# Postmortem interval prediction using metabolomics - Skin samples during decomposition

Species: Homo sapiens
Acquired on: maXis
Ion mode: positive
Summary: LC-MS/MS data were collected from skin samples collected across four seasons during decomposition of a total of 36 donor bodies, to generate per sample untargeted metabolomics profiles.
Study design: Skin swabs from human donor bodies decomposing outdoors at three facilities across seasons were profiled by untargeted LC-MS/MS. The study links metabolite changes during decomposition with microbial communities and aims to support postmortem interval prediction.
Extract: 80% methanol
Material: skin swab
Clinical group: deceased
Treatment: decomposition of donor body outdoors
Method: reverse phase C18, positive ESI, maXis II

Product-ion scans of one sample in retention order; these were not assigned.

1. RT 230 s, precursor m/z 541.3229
- 89.0623  34
- 133.0695  30
- 133.0888  42
- 175.0827  18
- 189.1059  17
- 215.1249  100
- 216.1330  35
- 347.2139  25
- 523.2587  22
- 523.3032  44

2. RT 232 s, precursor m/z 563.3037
- 83.0464  51
- 89.0629  43
- 149.0968  58
- 251.1562  44
- 279.1441  41
- 337.1041  62
- 351.1490  100
- 351.2026  42
- 365.2237  48
- 561.2498  45

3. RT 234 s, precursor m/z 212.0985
- 98.9831  11
- 99.0426  7
- 105.0341  36
- 135.1175  8
- 149.0240  12
- 149.0585  100
- 150.0526  12
- 150.0695  14
- 175.1311  7
- 175.1471  12

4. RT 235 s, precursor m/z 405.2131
- 105.0298  30
- 125.0647  31
- 164.0688  31
- 187.0602  35
- 199.0795  47
- 209.1195  44
- 269.1457  36
- 385.2365  57
- 387.1898  100
- 387.2189  56

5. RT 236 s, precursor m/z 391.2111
- 189.1087  18
- 203.1320  28
- 231.1230  27
- 245.1371  31
- 274.0963  20
- 355.2148  17
- 373.2139  100
- 374.2199  20
- 389.1834  26
- 391.2090  68

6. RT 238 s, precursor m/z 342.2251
- 105.0350  4
- 125.0477  1
- 160.9648  1
- 163.0430  2
- 163.0755  18
- 164.0844  2
- 181.0485  1
- 209.1169  2
- 340.2256  1
- 342.2234  100

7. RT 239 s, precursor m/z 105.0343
- 105.0047  10
- 105.0368  100
- 105.0678  10

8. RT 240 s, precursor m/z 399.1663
- 105.0352  33
- 149.0287  31
- 149.0600  100
- 150.0328  17
- 233.1020  24
- 278.0955  17
- 293.1041  26
- 337.1194  21
- 361.2442  17
- 381.2589  17

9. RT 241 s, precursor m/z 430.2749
- 110.0692  23
- 170.1202  17
- 189.0521  18
- 211.0651  19
- 238.9500  19
- 261.1075  24
- 329.1340  19
- 393.2312  19
- 415.2220  21
- 430.2809  100

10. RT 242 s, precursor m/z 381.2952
- 116.0702  9
- 136.0880  10
- 160.9867  8
- 170.1133  20
- 170.1546  100
- 238.1752  11
- 305.1689  8
- 364.2653  76
- 365.2316  8
- 365.2830  16

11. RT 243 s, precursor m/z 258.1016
- 105.0341  100
- 160.9917  39
- 163.0750  81
- 164.0789  85
- 179.0028  34
- 197.0030  50
- 215.0233  78
- 240.1292  28
- 255.0535  19
- 258.0982  83

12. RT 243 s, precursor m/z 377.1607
- 105.0335  20
- 160.9881  8
- 163.0745  6
- 179.0012  6
- 197.0113  17
- 215.0171  9
- 258.0996  100
- 259.1046  8
- 295.0772  20
- 313.1000  13

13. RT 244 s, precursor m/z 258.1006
- 105.0071  24
- 105.0333  23
- 131.0124  20
- 163.0752  100
- 164.0760  76
- 179.0057  41
- 189.9166  22
- 212.0188  19
- 215.0263  27
- 258.1011  22

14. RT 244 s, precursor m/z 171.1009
- 85.1048  9
- 91.0366  11
- 93.0616  12
- 98.0782  11
- 99.0183  10
- 99.0425  19
- 101.0256  30
- 107.0893  14
- 111.0468  16
- 171.0976  100

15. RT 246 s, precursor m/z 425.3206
- 170.1562  100
- 171.1559  16
- 181.0922  6
- 199.0929  6
- 209.0160  5
- 282.1700  6
- 329.1273  6
- 407.1852  7
- 408.2950  57
- 409.2773  13

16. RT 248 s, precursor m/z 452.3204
- 105.0351  4
- 113.0951  4
- 164.0756  6
- 170.1542  100
- 171.1561  12
- 215.1159  4
- 302.0310  4
- 326.2009  5
- 327.2244  5
- 452.3191  44

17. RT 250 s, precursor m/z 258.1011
- 88.0654  35
- 97.1003  29
- 106.0304  31
- 129.0818  29
- 163.0734  100
- 164.0621  31
- 164.0876  44
- 195.1706  32
- 216.9705  30
- 241.1011  28

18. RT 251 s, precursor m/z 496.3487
- 170.1517  20
- 259.0954  85
- 260.0712  4
- 260.0988  12
- 261.1081  100
- 262.1040  4
- 371.2541  5
- 493.2861  3
- 496.3433  12

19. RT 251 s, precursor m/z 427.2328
- 107.0798  11
- 125.0528  12
- 165.1309  13
- 167.0995  12
- 241.1186  11
- 319.2224  11
- 382.2524  13
- 385.0898  17
- 425.1952  10
- 427.2383  100

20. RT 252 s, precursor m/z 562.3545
- 111.0769  3
- 167.0584  3
- 171.1184  3
- 183.1047  3
- 195.1107  3
- 243.1146  3
- 326.1311  3
- 337.0699  3
- 338.0976  3
- 562.3516  100

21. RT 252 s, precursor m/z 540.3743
- 89.0587  10
- 149.0382  6
- 155.1069  9
- 170.1050  8
- 170.1531  100
- 171.1458  12
- 177.1090  12
- 193.0526  7
- 261.1023  10
- 540.3750  66

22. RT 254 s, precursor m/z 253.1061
- 87.0419  37
- 98.9753  7
- 105.0324  18
- 111.0743  9
- 115.0788  10
- 149.0582  100
- 150.0664  12
- 179.0284  4
- 237.0951  8

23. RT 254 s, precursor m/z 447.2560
- 109.0605  19
- 123.0439  16
- 231.1231  16
- 261.1115  37
- 277.1425  18
- 331.2378  17
- 333.1735  16
- 429.2402  23
- 431.2348  18
- 447.2568  100

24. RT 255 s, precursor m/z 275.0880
- 106.0904  6
- 152.0662  6
- 155.1101  4
- 158.1251  6
- 164.0786  5
- 170.1480  4
- 204.0365  5
- 232.1339  5
- 273.1438  5
- 275.0867  100

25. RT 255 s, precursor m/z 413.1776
- 105.0335  16
- 114.0936  8
- 115.0371  16
- 149.0610  100
- 159.0686  7
- 193.0836  29
- 203.0898  34
- 211.0899  9
- 247.1194  22
- 307.1033  24

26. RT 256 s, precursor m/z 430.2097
- 149.0587  100
- 193.0880  73
- 203.0952  79
- 225.0945  45
- 235.1290  42
- 261.1087  38
- 295.1546  44
- 307.1136  78
- 413.1970  46
- 428.2681  39

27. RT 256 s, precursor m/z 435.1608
- 171.1021  8
- 189.1054  7
- 227.1236  19
- 235.1347  11
- 245.1381  38
- 246.1432  8
- 377.1509  12
- 397.2205  9
- 415.2372  24
- 435.1629  100

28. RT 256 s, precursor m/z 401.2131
- 99.0455  4
- 133.0632  3
- 230.1336  4
- 233.1377  4
- 235.1812  4
- 351.2174  3
- 368.2017  4
- 399.2447  4
- 399.2915  4
- 401.2143  100

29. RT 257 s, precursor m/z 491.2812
- 97.1040  6
- 105.0308  5
- 106.0659  6
- 168.0802  6
- 237.0579  5
- 251.1281  6
- 267.1587  5
- 355.1707  5
- 489.2122  5
- 491.2823  100

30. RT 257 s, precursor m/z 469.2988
- 143.1040  20
- 233.0718  41
- 245.0746  19
- 259.0898  97
- 260.0984  26
- 261.0679  23
- 261.1079  100
- 262.1038  23
- 263.0763  16
- 467.2707  18

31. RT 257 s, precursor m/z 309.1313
- 99.0451  48
- 100.0431  13
- 143.0742  43
- 144.0653  20
- 149.0604  100
- 150.0642  18
- 167.0611  12
- 175.1449  15
- 291.1502  15
- 293.1821  13

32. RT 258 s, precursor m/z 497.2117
- 211.1247  3
- 213.1346  4
- 259.0418  10
- 259.0927  100
- 260.0937  11
- 261.1093  79
- 262.1105  11
- 377.1362  4
- 437.1935  3

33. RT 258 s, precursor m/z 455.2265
- 93.0630  100
- 97.0682  94
- 107.0789  80
- 180.9904  94
- 211.0826  89
- 291.1230  80
- 335.1467  80
- 368.1925  81
- 391.9369  79
- 453.2043  97

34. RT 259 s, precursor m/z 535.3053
- 83.0507  13
- 111.0800  11
- 161.0887  11
- 162.0789  11
- 211.1226  12
- 261.1143  16
- 275.1079  12
- 497.2875  15
- 533.2779  32
- 535.3128  100

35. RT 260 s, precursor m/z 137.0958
- 96.0854  17
- 109.0579  13
- 109.0986  21
- 120.0429  10
- 137.0993  100

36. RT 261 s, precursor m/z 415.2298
- 97.1050  9
- 125.1004  10
- 171.1018  11
- 175.1059  11
- 189.1188  16
- 227.1261  36
- 261.1065  21
- 397.2101  11
- 397.2381  10
- 415.2276  100

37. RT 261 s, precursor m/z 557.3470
- 133.0545  16
- 133.0875  24
- 143.1099  100
- 211.1364  46
- 249.1873  13
- 266.1764  13
- 519.3333  12
- 521.3132  19
- 555.2280  13
- 557.3510  12

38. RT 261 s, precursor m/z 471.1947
- 127.0844  15
- 233.0744  54
- 234.0761  16
- 245.0661  13
- 261.1107  100
- 262.1089  33
- 263.0768  16
- 276.1176  13
- 319.1132  26
- 350.2459  11

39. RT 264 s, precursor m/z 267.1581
- 97.1046  24
- 119.0882  23
- 197.0149  13
- 207.1635  13
- 214.9953  10
- 224.1226  13
- 267.1544  100

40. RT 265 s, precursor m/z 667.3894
- 105.0644  35
- 159.1152  34
- 187.1158  30
- 193.0904  34
- 291.1672  28
- 337.1104  47
- 351.1955  30
- 427.2621  28
- 429.2466  29
- 667.3934  100

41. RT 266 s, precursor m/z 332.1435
- 109.1041  23
- 114.0941  25
- 145.8415  22
- 149.0208  19
- 149.0590  100
- 165.0121  26
- 231.1979  17
- 237.1345  24
- 277.1719  18
- 330.1429  24

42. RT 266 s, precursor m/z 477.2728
- 98.9842  100
- 116.9935  5
- 163.0750  10
- 239.1378  17

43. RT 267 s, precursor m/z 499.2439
- 131.0848  5
- 187.0941  5
- 202.1313  5
- 233.0700  6
- 237.1522  5
- 261.1086  100
- 262.1104  12
- 378.2300  7
- 496.1620  5
- 497.2073  13

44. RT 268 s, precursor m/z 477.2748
- 95.0792  7
- 98.9841  100
- 105.0365  7
- 116.9958  10
- 163.0747  25
- 164.0759  8
- 239.0885  7
- 239.1265  28
- 240.1505  7
- 475.2325  8

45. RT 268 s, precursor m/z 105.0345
- 105.0345  100
- 105.0685  18
- 105.1277  12
- 105.2089  13
- 105.5343  4

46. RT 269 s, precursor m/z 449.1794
- 82.9905  48
- 104.0697  48
- 140.0648  36
- 209.0932  40
- 211.0880  100
- 239.1434  36
- 239.1787  47
- 277.0939  39
- 351.2189  42
- 432.2448  45

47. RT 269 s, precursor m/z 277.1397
- 133.0999  15
- 135.0847  15
- 143.0477  13
- 143.1028  18
- 155.0483  21
- 175.0758  13
- 189.0505  12
- 203.1464  13
- 255.1257  12
- 277.1389  100

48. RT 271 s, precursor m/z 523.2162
- 183.1174  14
- 193.0958  8
- 249.1861  9
- 283.1378  12
- 337.1116  9
- 403.1787  16
- 463.1818  16
- 521.2333  8
- 521.3223  10
- 523.2212  100

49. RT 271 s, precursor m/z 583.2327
- 163.0756  20
- 217.0801  14
- 261.1164  15
- 267.1562  24
- 343.2172  15
- 403.1794  21
- 463.1939  24
- 523.2133  36
- 581.3381  18
- 583.2255  100

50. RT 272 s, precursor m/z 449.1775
- 149.0553  3
- 219.1336  3
- 227.1319  5
- 261.1145  4
- 333.0890  21
- 334.0971  6
- 369.1119  2
- 447.1861  3
- 447.2663  3
- 449.1788  100

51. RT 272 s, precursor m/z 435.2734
- 169.0708  42
- 179.1002  47
- 233.1547  46
- 263.1652  32
- 333.2001  43
- 399.0414  48
- 401.2062  49
- 433.2081  100
- 433.2371  86
- 433.2844  38

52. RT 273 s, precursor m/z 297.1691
- 105.0332  35
- 117.0846  15
- 163.0719  100
- 164.0833  29
- 171.1021  17
- 175.1424  23
- 215.0190  24
- 237.2152  15
- 253.1452  18
- 281.1843  22

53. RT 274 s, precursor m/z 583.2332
- 160.1134  6
- 163.0770  6
- 201.1279  9
- 267.1597  9
- 286.1370  7
- 337.1124  7
- 403.1865  10
- 463.1884  10
- 523.2094  10
- 583.2308  100

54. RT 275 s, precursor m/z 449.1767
- 105.0327  19
- 149.0248  37
- 149.0596  100
- 193.0872  73
- 194.0940  18
- 237.0812  30
- 341.1085  18
- 429.2289  15
- 430.2673  14
- 449.1767  46

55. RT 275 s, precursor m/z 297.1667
- 83.0829  22
- 98.9914  22
- 105.0376  37
- 163.0749  100
- 175.1133  37
- 185.0959  24
- 185.1202  27
- 239.2342  41
- 257.2400  25
- 277.1801  26

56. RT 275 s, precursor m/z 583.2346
- 125.1034  15
- 133.0823  14
- 163.0769  16
- 251.0812  14
- 257.1777  21
- 261.1498  15
- 347.1726  20
- 463.2061  15
- 523.2058  36
- 583.2283  100

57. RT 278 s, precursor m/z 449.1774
- 228.0970  24
- 229.0664  44
- 239.1199  22
- 263.1758  24
- 341.1900  27
- 367.2416  25
- 447.1485  26
- 447.2063  23
- 447.2511  24
- 449.1823  100

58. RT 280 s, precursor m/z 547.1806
- 145.0994  5
- 163.0749  6
- 171.0963  6
- 233.0764  15
- 309.1548  7
- 335.1714  5
- 337.1043  100
- 338.1100  32
- 471.2535  6
- 545.2844  7

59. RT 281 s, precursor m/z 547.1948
- 151.9752  8
- 160.9978  8
- 201.1209  10
- 294.1631  10
- 335.2090  18
- 337.1037  100
- 338.0659  12
- 338.1042  16
- 349.2433  9
- 407.0588  15

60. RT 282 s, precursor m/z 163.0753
- 105.0359  25
- 163.0736  100

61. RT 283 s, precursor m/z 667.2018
- 149.0615  6
- 227.1382  9
- 335.1744  9
- 335.2209  10
- 337.1030  100
- 338.1102  18
- 353.0359  10
- 353.0984  86
- 354.1023  19
- 549.2181  11

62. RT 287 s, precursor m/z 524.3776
- 198.1848  100
- 199.1878  10
- 241.1820  5
- 370.2434  3
- 524.3792  46

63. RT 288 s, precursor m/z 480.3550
- 98.9862  25
- 141.0887  26
- 195.0497  24
- 198.1784  100
- 227.0346  24
- 227.1332  29
- 233.0836  27
- 267.1541  35
- 337.1511  25
- 480.3491  95

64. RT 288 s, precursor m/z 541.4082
- 177.1487  19
- 198.1802  100
- 199.1912  38
- 221.1291  21
- 233.1445  21
- 241.1819  38
- 261.1049  27
- 377.4644  19
- 524.3754  84
- 525.3871  20

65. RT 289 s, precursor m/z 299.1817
- 95.0827  14
- 98.9844  12
- 108.0961  10
- 163.0715  21
- 164.0826  14
- 183.1239  11
- 239.2319  9
- 257.2458  15
- 275.2554  13
- 299.1804  100

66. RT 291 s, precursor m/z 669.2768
- 185.1372  26
- 187.1040  19
- 241.1781  20
- 353.0962  30
- 443.2597  20
- 490.1959  23
- 549.2461  19
- 609.2383  29
- 667.3582  20
- 669.2801  100

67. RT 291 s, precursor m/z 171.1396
- 125.0978  8
- 171.1369  100

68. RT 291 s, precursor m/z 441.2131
- 99.0442  26
- 117.0872  26
- 149.0519  47
- 163.0726  100
- 171.1278  38
- 219.0608  24
- 233.0766  36
- 261.1324  23
- 269.1303  65
- 275.1476  25

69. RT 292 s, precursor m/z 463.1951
- 129.0586  10
- 163.0828  9
- 184.0553  9
- 186.9793  11
- 223.1521  12
- 243.0950  18
- 341.1437  14
- 390.1067  11
- 461.2862  10
- 463.1936  100

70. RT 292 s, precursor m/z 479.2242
- 99.0429  16
- 159.0727  15
- 165.0574  12
- 206.0587  18
- 233.0818  100
- 234.0754  26
- 255.1426  13
- 274.1732  12
- 297.1559  13
- 307.0988  16

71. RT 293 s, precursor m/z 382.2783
- 171.1378  100
- 172.1411  12
- 365.2115  6
- 365.2577  32

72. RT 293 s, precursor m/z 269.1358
- 97.0989  67
- 98.9803  61
- 139.0673  54
- 163.0816  81
- 164.0548  60
- 237.1865  48
- 247.1167  80
- 251.1768  68
- 252.1547  50
- 267.1576  100

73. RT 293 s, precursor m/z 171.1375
- 147.9993  9
- 171.1376  100

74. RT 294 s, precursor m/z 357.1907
- 93.8972  10
- 105.0315  9
- 123.0798  10
- 143.0812  9
- 145.0155  11
- 163.0827  18
- 212.9810  10
- 245.1344  10
- 314.0748  10
- 357.1872  100

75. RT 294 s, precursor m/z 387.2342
- 147.1224  7
- 151.1129  3
- 155.1026  3
- 173.9943  4
- 183.0248  3
- 216.0101  3
- 233.0780  5
- 277.2177  4
- 385.1866  19
- 387.2297  100

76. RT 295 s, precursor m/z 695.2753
- 141.0890  52
- 171.1438  50
- 253.1475  49
- 254.1567  51
- 335.1611  54
- 395.1808  50
- 575.2466  46
- 635.2023  74
- 635.2791  100
- 636.2489  48

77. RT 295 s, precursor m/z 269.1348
- 95.0821  13
- 99.0631  14
- 109.0588  14
- 125.0850  17
- 149.0603  13
- 165.1689  20
- 251.1384  15
- 261.0638  25
- 265.0647  15
- 269.1338  100

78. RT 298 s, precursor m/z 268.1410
- 152.1362  37
- 171.1404  98
- 172.1411  64
- 205.0861  36
- 207.0506  60
- 233.0386  79
- 233.0626  100
- 251.0816  83
- 252.0836  44
- 268.1383  35

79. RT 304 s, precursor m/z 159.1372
- 87.0420  11
- 89.0406  9
- 102.0672  12
- 103.0778  16
- 105.0329  10
- 117.0863  9
- 134.0142  11
- 141.1125  9
- 141.1317  11
- 159.1354  100

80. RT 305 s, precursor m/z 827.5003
- 103.0387  14
- 133.0706  23
- 143.0858  16
- 215.1292  16
- 265.1378  12
- 303.1649  17
- 331.1714  12
- 381.2024  12
- 467.2749  12
- 827.4987  100

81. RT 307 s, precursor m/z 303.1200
- 99.0712  12
- 133.1011  12
- 142.0895  12
- 194.2001  16
- 219.1772  9
- 240.2311  12
- 244.0560  11
- 245.1621  11
- 285.2487  16
- 303.1218  100

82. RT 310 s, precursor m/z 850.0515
- 175.1146  16
- 233.0875  13
- 245.9345  20
- 299.9272  13
- 335.2574  14
- 472.0194  15
- 563.9339  13
- 675.9718  22
- 808.0032  100
- 850.0542  42

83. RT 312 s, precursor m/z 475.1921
- 93.0685  25
- 105.0349  45
- 150.0259  27
- 163.0229  26
- 163.0747  100
- 221.1254  32
- 367.2268  29
- 415.1988  24
- 473.2500  62
- 475.1960  42

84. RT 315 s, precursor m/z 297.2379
- 95.0878  36
- 161.1328  54
- 189.1120  58
- 257.2528  58
- 277.2119  48
- 279.2375  100
- 280.2437  61
- 295.2000  46
- 295.2265  55
- 297.2390  42

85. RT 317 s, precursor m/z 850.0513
- 167.1029  14
- 227.9221  11
- 313.0483  11
- 319.9230  16
- 655.9666  20
- 675.9844  13
- 808.0056  100
- 808.9589  21
- 809.0027  44
- 850.0497  50

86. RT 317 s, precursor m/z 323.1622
- 121.0655  9
- 161.0629  17
- 176.0849  34
- 199.1058  12
- 201.0978  8
- 259.1753  13
- 295.1351  9
- 321.1038  11
- 321.1941  17
- 323.1617  100

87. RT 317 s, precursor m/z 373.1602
- 97.0986  14
- 99.0833  16
- 111.0814  17
- 149.0606  100
- 231.0967  13
- 269.1315  16
- 295.2369  35
- 315.2421  12
- 329.0836  15
- 357.2265  18

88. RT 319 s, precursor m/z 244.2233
- 95.0820  3
- 99.0847  2
- 114.9939  3
- 143.0699  2
- 183.1785  5
- 216.8556  2
- 226.2157  3
- 227.2016  12
- 228.2044  2
- 244.2251  100

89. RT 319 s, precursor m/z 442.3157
- 111.0796  11
- 112.0377  10
- 117.0552  9
- 177.0029  9
- 213.1385  10
- 233.0680  24
- 261.1179  10
- 393.2778  9
- 418.0887  10
- 442.3121  100

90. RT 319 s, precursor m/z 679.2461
- 310.2374  14
- 337.0577  15
- 337.1070  89
- 338.1080  19
- 365.0958  19
- 365.1349  100
- 366.1332  38
- 367.1399  11
- 381.1239  15
- 481.2227  8

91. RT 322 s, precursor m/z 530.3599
- 85.0671  17
- 169.0953  20
- 234.0795  18
- 261.1123  26
- 291.0803  19
- 325.1698  21
- 339.2582  17
- 355.1266  22
- 446.3588  19
- 530.3557  100

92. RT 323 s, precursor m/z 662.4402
- 184.0761  46
- 226.2203  87
- 233.1048  44
- 277.0913  42
- 309.2998  100
- 321.1214  89
- 337.1160  54
- 346.3292  48
- 351.2200  46
- 362.2933  41

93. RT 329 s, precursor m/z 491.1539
- 105.0370  44
- 149.0601  35
- 160.9938  18
- 197.0036  16
- 285.0622  14
- 334.0931  100
- 371.0783  19
- 389.0984  14
- 475.0748  17
- 475.1079  27

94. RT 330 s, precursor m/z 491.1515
- 105.0325  55
- 149.0586  38
- 267.0584  19
- 334.0982  100
- 345.0566  18
- 371.0862  16
- 389.0942  20
- 475.1029  44
- 476.1226  16
- 489.2593  21

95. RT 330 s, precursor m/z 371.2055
- 93.0682  46
- 111.0497  85
- 149.0486  100
- 153.1270  50
- 163.0751  60
- 177.1064  56
- 227.1616  67
- 246.1877  44
- 315.1923  44
- 317.0883  49

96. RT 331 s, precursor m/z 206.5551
- 104.9870  9
- 105.0354  100
- 137.0850  7
- 160.9787  9
- 178.1131  11
- 194.9649  9
- 195.0526  12
- 196.9477  10
- 196.9875  7
- 197.0101  10

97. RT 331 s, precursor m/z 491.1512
- 105.0351  39
- 149.0620  36
- 160.9858  57
- 179.0059  34
- 334.0932  100
- 371.0726  36
- 389.0771  34
- 475.1131  69
- 476.0987  52
- 489.2663  25

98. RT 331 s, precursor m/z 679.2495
- 98.9711  3
- 223.1305  4
- 337.1023  60
- 338.1084  18
- 363.1221  9
- 365.1334  100
- 366.0670  4
- 366.1349  27
- 367.1325  8
- 677.4202  4

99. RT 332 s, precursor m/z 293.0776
- 102.0623  4
- 106.0070  3
- 149.0527  14
- 151.0693  3
- 160.9758  3
- 173.1151  3
- 209.0392  4
- 245.1366  3
- 277.1828  4
- 293.0791  100

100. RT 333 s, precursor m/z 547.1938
- 133.0910  3
- 225.1231  3
- 233.0731  11
- 293.0663  4
- 337.0391  6
- 337.1028  100
- 338.1064  15
- 545.1661  4
- 545.2501  3
- 545.3267  5
